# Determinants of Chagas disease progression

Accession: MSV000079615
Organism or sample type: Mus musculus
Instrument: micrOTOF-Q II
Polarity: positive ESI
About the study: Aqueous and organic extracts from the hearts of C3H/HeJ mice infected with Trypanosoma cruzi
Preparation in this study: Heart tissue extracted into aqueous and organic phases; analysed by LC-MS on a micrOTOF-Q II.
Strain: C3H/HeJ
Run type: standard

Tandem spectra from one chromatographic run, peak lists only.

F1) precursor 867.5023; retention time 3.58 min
129.103 100
120.082 96
159.092 39
187.146 32
136.074 24
240.137 18
782.393 17
229.089 17
249.119 16
300.124 15

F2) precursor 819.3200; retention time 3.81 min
129.102 100
120.082 65
159.097 30
195.081 28
110.072 25
229.086 24
245.085 22
169.130 22
240.139 21
231.125 20

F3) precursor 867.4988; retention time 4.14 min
120.081 100
129.102 87
110.072 50
159.092 39
229.083 33
215.130 30
272.121 24
693.355 24
398.223 23
231.116 23

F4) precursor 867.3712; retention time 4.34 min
129.102 100
120.082 85
159.094 23
110.072 21
229.085 21
300.130 19
170.064 19
136.077 19
187.146 15
249.121 15

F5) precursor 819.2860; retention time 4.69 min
129.104 100
120.085 47
159.093 27
136.076 24
300.117 23
110.068 18
249.115 16
328.185 16
250.129 15
298.164 15

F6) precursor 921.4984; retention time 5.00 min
120.082 100
129.102 69
282.144 68
240.135 66
789.999 65
229.085 63
300.132 47
187.107 43
374.149 42
159.091 41

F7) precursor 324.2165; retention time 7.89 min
268.171 100
309.214 44
269.174 35
267.158 31
256.168 24
211.132 19
241.150 18
266.185 17
310.216 15
252.135 13

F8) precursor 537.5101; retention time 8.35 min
282.281 100
283.285 20
299.305 17
281.297 14
300.309 3
363.174 3
310.312 2
284.283 2
254.245 2
364.172 2

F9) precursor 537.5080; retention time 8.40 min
282.279 100
283.280 18
299.302 14
281.297 14
363.168 4
254.250 3
284.294 3
308.109 3
310.315 2
300.309 2
